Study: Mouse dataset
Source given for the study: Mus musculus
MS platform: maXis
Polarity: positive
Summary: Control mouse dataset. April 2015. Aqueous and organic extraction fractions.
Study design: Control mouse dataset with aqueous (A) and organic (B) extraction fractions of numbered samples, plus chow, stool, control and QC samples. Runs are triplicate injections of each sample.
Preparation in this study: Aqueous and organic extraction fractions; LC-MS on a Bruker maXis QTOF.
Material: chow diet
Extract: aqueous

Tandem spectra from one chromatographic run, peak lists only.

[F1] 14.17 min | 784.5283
mz	175.1324	184.0733	391.2336	639.5023	640.4930	711.4730	764.8433	765.1716	780.5170	784.5292
Intensity	0.025	0.081	0.023	0.030	0.025	0.025	0.025	0.028	0.024	1.000

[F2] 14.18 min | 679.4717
mz	380.2445	380.7488	389.2468	409.2655	438.2841	467.3040	525.3547	554.3681	603.4055	677.9521
Intensity	0.794	0.533	0.472	0.561	0.444	0.584	0.655	0.538	0.462	1.000

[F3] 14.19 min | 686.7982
mz	380.2466	447.2956	525.3592	554.3680	621.4206	667.4374	667.7783	679.4636	680.4507	686.7982
Intensity	0.019	0.018	0.018	0.023	0.027	0.019	0.018	0.020	0.023	1.000

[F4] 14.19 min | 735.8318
mz	157.1193	331.2113	342.2158	389.2405	482.3185	537.3948	627.4142	687.4648	687.8072	735.8303
Intensity	0.020	0.019	0.016	0.026	0.018	0.017	0.023	0.016	0.021	1.000

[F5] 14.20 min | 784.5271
mz	184.0714	185.0752	447.2986	468.7874	555.3593	639.4957	687.4560	735.8422	780.5230	784.5311
Intensity	0.044	0.042	0.025	0.024	0.024	0.030	0.027	0.036	0.025	1.000

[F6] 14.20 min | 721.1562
mz	175.1349	244.1590	549.3563	593.3732	678.4375	701.4569	701.4785	701.8084	702.1489	721.1575
Intensity	0.028	0.029	0.030	0.031	0.049	0.043	0.042	0.058	0.035	1.000

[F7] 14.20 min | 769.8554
mz	185.1131	215.1435	439.2760	555.3499	725.4753	726.2276	750.8334	751.1675	751.7453	769.8515
Intensity	0.038	0.038	0.048	0.040	0.052	0.058	0.043	0.039	0.050	1.000

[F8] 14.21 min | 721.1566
mz	117.0882	409.2570	453.3023	547.3417	667.7883	701.4731	701.8101	702.1500	704.4718	721.1554
Intensity	0.041	0.022	0.023	0.026	0.030	0.030	0.043	0.021	0.023	1.000

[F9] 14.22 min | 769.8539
mz	438.2960	459.2870	461.2896	621.3987	725.7231	725.9841	750.4971	750.8470	766.5093	769.8528
Intensity	0.031	0.040	0.038	0.027	0.038	0.030	0.058	0.031	0.034	1.000

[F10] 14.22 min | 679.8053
mz	351.2242	380.2437	389.2520	409.2641	409.7699	438.2814	438.7836	467.3051	677.9547	678.1985
Intensity	0.388	0.294	0.326	0.388	0.302	0.636	0.339	0.484	0.511	1.000

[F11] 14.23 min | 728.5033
mz	409.2620	438.7863	453.2945	467.3058	689.2122	725.4825	725.7253	725.9745	726.2281	726.4792
Intensity	0.606	0.311	0.313	0.306	0.323	1.000	0.719	0.606	0.687	0.454

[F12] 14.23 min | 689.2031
mz	137.1052	525.3557	681.4663	686.4670	686.7996	687.0325	687.1337	687.3127	687.4688	689.2045
Intensity	0.015	0.015	0.016	0.036	0.611	0.020	1.000	0.020	0.657	0.094

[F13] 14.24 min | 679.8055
mz	313.1918	380.2472	409.2639	438.2853	447.2895	467.3097	496.3282	496.8328	677.9439	678.1970
Intensity	0.226	0.285	0.585	0.357	0.324	0.592	0.326	0.339	0.537	1.000

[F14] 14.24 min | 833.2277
mz	313.1974	487.3353	512.3274	639.4562	641.9549	703.7114	735.5073	748.2297	784.8657	833.2282
Intensity	0.091	0.064	0.074	0.059	0.060	0.068	0.078	0.066	0.093	1.000

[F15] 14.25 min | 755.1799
mz	639.4859	714.7285	715.2333	735.4902	735.8234	736.4894	737.2315	740.2026	751.4979	755.1748
Intensity	0.119	0.090	0.082	0.224	0.112	0.128	0.087	0.084	0.087	1.000

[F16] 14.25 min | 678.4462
mz	175.1311	380.2429	389.2505	409.7605	438.2869	447.2951	467.3062	496.3302	525.3433	678.4474
Intensity	0.413	0.397	0.489	0.471	0.425	0.416	0.551	0.491	0.432	1.000

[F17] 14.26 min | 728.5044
mz	117.0898	373.2350	395.2540	424.2664	467.7924	725.4689	725.7255	725.9743	726.2272	726.4836
Intensity	0.283	0.336	0.350	0.470	0.285	0.352	0.547	1.000	0.498	0.417

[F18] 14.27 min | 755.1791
mz	639.5023	701.4727	701.8201	714.9656	735.4920	751.2468	751.4992	751.7432	751.9920	755.1790
Intensity	0.062	0.053	0.059	0.052	0.060	0.050	0.054	0.055	0.063	1.000

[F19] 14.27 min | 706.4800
mz	639.4929	686.7989	687.1328	687.4682	703.4660	703.7147	703.9625	704.2266	704.4568	706.4791
Intensity	0.202	0.112	0.122	0.117	0.166	0.255	0.150	0.134	0.105	1.000

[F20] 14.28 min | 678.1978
mz	380.2416	380.7458	409.2654	438.2859	447.2842	467.3074	496.3331	496.8297	525.3469	678.1977
Intensity	0.203	0.287	0.347	0.609	0.251	0.290	0.211	0.225	0.233	1.000

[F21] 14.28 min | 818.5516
mz	115.0720	711.2016	785.5443	798.7635	798.8458	799.8510	806.3864	809.3165	813.4452	818.5524
Intensity	0.054	0.045	0.068	0.070	0.093	0.053	0.045	0.046	0.052	1.000

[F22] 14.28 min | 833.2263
mz	233.1770	330.7007	337.1852	409.7563	447.3084	707.8671	711.2065	769.5054	784.5718	833.2277
Intensity	0.055	0.050	0.050	0.052	0.052	0.050	0.050	0.050	0.050	1.000

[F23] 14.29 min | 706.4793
mz	389.2517	639.4954	640.4960	703.4578	703.7127	703.9689	704.2111	704.4650	704.7116	706.4815
Intensity	0.060	0.153	0.066	0.057	0.074	0.141	0.145	0.060	0.076	1.000

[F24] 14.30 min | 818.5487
mz	525.8439	613.9090	724.9609	747.5003	755.8869	774.0015	776.7805	798.8199	799.2383	818.5482
Intensity	0.062	0.049	0.048	0.050	0.052	0.050	0.051	0.050	0.074	1.000

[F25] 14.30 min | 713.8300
mz	373.2396	402.2533	431.2752	467.3059	489.8258	547.3613	554.8613	687.4724	710.9719	711.7198
Intensity	0.555	0.957	1.000	0.459	0.633	0.431	0.428	0.711	0.410	0.520

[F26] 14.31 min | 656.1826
mz	186.1272	476.0544	546.6931	637.1734	644.0896	652.6902	653.1613	653.1796	653.1892	656.1833
Intensity	0.076	0.084	0.084	0.080	0.078	0.092	0.116	0.107	0.148	1.000

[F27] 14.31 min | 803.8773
mz	379.2533	381.2247	525.3401	563.3724	639.4980	750.5114	762.2173	762.2589	784.8669	803.8768
Intensity	0.050	0.056	0.054	0.054	0.091	0.092	0.070	0.059	0.079	1.000

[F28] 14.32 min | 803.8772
mz	639.4948	650.4344	761.9821	762.2557	762.5040	784.1779	784.2136	784.5215	784.8611	803.8748
Intensity	0.077	0.040	0.049	0.052	0.055	0.081	0.108	0.046	0.087	1.000

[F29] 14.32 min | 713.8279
mz	117.0899	402.2570	402.7540	409.2663	431.2813	438.2894	438.7860	467.8176	489.3208	496.3304
Intensity	0.678	0.599	0.583	1.000	0.617	0.705	0.655	0.746	0.799	0.583

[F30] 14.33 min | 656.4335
mz	366.2322	430.2506	533.8566	562.3508	649.0799	652.1968	652.9252	653.4335	653.9261	656.4374
Intensity	0.212	0.146	0.155	0.144	0.144	0.144	0.144	0.161	0.140	1.000

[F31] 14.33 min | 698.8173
mz	186.1226	380.2433	389.2484	409.2649	438.2884	467.3128	467.8085	496.3357	525.8461	612.4070
Intensity	0.667	0.439	0.452	0.483	0.656	1.000	0.592	0.571	0.499	0.429

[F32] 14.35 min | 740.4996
mz	682.2065	687.1242	687.4623	720.8194	721.1594	721.5001	725.7515	736.8336	736.9947	740.5047
Intensity	0.072	0.116	0.149	0.153	0.156	0.074	0.057	0.069	0.062	1.000

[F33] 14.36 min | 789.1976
mz	467.9305	679.4670	706.5128	769.5181	769.8541	770.5330	773.2648	785.1974	787.5328	789.2007
Intensity	0.073	0.079	0.079	0.150	0.155	0.080	0.093	0.086	0.086	1.000

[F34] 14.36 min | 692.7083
mz	137.1035	166.1207	176.1378	184.8900	678.1983	689.1985	689.4658	689.7004	689.9492	692.7089
Intensity	0.118	0.125	0.126	0.143	0.104	0.139	0.199	0.263	0.166	1.000

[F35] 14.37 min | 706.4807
mz	380.2445	409.2656	686.7937	687.4684	703.4641	703.7135	703.9630	704.2200	704.4614	706.4807
Intensity	0.016	0.017	0.025	0.016	0.034	0.068	0.024	0.042	0.019	1.000

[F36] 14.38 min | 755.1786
mz	115.0779	366.2295	419.2683	706.4827	714.9843	735.8498	751.4929	751.7431	751.9964	755.1786
Intensity	0.022	0.032	0.024	0.036	0.025	0.023	0.034	0.035	0.048	1.000

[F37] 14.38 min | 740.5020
mz	686.1263	693.2031	704.2189	720.8125	721.1484	725.7328	725.9721	736.7317	737.4867	740.5029
Intensity	0.034	0.039	0.035	0.064	0.055	0.039	0.035	0.047	0.047	1.000

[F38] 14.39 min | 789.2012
mz	247.8300	525.3626	562.3669	621.4625	696.4661	725.6981	751.2383	769.5227	769.8422	789.2014
Intensity	0.037	0.041	0.037	0.044	0.049	0.038	0.054	0.130	0.066	1.000

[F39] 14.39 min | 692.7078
mz	117.0923	175.1292	313.1951	482.3065	505.3232	678.4391	689.2031	689.4476	689.9543	692.7061
Intensity	0.113	0.098	0.095	0.095	0.107	0.122	0.302	0.110	0.097	1.000

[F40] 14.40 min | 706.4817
mz	447.2860	467.3094	563.3861	679.4553	703.4639	703.7207	703.9673	704.2162	704.4741	706.4813
Intensity	0.021	0.017	0.015	0.017	0.035	0.035	0.051	0.026	0.028	1.000

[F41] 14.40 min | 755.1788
mz	419.2451	424.2678	540.3652	714.4730	714.7271	751.4991	751.9948	752.2516	753.4765	755.1813
Intensity	0.023	0.029	0.038	0.029	0.027	0.034	0.024	0.026	0.024	1.000

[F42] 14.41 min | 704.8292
mz	233.1676	380.2416	409.7709	438.2816	467.8057	496.3324	505.3276	533.3694	679.4678	701.8103
Intensity	0.694	0.532	0.554	0.504	0.667	0.648	0.635	0.518	0.878	1.000

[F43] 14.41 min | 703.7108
mz	233.1766	409.2739	438.2873	496.3252	525.3503	525.8528	563.3825	621.4133	701.8033	703.7177
Intensity	0.164	0.216	0.130	0.146	0.178	0.127	0.117	0.126	0.173	1.000

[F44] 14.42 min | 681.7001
mz	389.2460	467.3004	615.4955	666.9211	678.1949	678.4531	678.7121	678.9581	679.1846	681.6994
Intensity	0.133	0.145	0.161	0.136	0.150	0.210	0.113	0.155	0.105	1.000

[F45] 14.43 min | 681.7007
mz	175.1298	380.2389	409.2695	615.4927	616.4921	678.2002	678.4377	678.7017	678.9598	681.7001
Intensity	0.156	0.163	0.193	0.433	0.252	0.226	0.158	0.390	0.265	1.000

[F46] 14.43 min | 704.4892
mz	186.1219	389.2505	409.2667	438.2874	467.3046	496.3275	505.3284	525.3527	621.4164	701.8093
Intensity	0.626	0.734	0.960	0.775	0.848	0.892	0.710	0.528	1.000	0.596

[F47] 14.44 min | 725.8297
mz	117.0909	447.2836	681.9462	706.1455	706.4763	706.8195	707.1461	707.4892	722.1586	725.8260
Intensity	0.088	0.091	0.084	0.289	0.232	0.135	0.088	0.129	0.104	1.000

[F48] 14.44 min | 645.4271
mz	254.1802	345.2031	407.2347	484.9807	496.3302	526.7073	620.0939	621.4178	643.7215	645.4299
Intensity	0.113	0.107	0.108	0.113	0.107	0.113	0.113	0.111	0.125	1.000

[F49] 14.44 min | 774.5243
mz	175.1298	706.4725	720.8002	721.1688	721.4790	729.2299	755.1808	755.5160	770.8522	774.5236
Intensity	0.046	0.045	0.051	0.065	0.064	0.049	0.137	0.103	0.069	1.000

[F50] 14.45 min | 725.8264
mz	117.0913	670.4216	692.7018	706.1450	706.4794	706.8160	707.1441	707.4835	721.8480	725.8286
Intensity	0.068	0.048	0.053	0.276	0.177	0.195	0.071	0.064	0.059	1.000

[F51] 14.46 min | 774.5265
mz	718.2140	720.8109	729.9717	754.8605	755.1622	755.5070	755.8401	756.4957	772.9991	774.5259
Intensity	0.042	0.085	0.043	0.082	0.086	0.087	0.067	0.054	0.054	1.000

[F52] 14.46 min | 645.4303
mz	175.0639	224.8081	365.7373	403.2444	409.7567	438.2797	458.8108	641.7941	643.4324	645.4287
Intensity	0.157	0.200	0.157	0.152	0.161	0.148	0.148	0.154	0.163	1.000

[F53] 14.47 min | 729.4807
mz	518.3379	706.1504	706.4814	706.8171	725.4952	725.8239	726.1616	726.4940	726.8278	729.4814
Intensity	0.183	0.316	0.558	0.360	0.359	0.968	1.000	0.662	0.282	0.559

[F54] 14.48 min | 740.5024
mz	233.1750	373.7373	438.7795	460.3027	489.3140	505.3381	578.3588	721.1600	737.4963	740.5034
Intensity	0.020	0.018	0.015	0.023	0.016	0.023	0.015	0.024	0.016	1.000

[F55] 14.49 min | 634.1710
mz	244.1685	299.8601	338.2866	365.1199	467.3239	548.8783	570.8783	630.6550	630.9450	634.1713
Intensity	0.184	0.186	0.202	0.179	0.186	0.194	0.196	0.214	0.196	1.000

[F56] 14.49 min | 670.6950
mz	431.9368	475.8075	667.0974	667.1986	667.4409	667.6862	667.7829	667.9233	668.4433	670.6959
Intensity	0.084	0.078	0.104	0.099	0.130	0.244	0.206	0.117	0.161	1.000

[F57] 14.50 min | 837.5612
mz	282.1936	447.2964	706.1354	706.8014	751.2502	774.5236	789.1901	818.5623	833.9334	837.5666
Intensity	0.080	0.085	0.106	0.116	0.151	0.126	0.193	0.080	0.089	1.000

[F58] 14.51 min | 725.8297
mz	554.3558	562.3658	681.9563	706.1499	706.4809	707.1396	707.2343	707.4763	707.7263	725.8275
Intensity	0.020	0.020	0.023	0.047	0.055	0.037	0.030	0.025	0.019	1.000

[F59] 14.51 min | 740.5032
mz	402.2496	431.2913	489.3183	525.3509	696.2245	699.9694	721.4700	723.4871	725.7482	740.5027
Intensity	0.019	0.019	0.018	0.023	0.018	0.017	0.017	0.015	0.017	1.000

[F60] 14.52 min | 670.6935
mz	263.1522	283.9417	417.2506	470.9761	641.0640	656.9386	666.9280	667.6918	667.7748	670.6927
Intensity	0.059	0.062	0.062	0.059	0.063	0.060	0.080	0.090	0.084	1.000
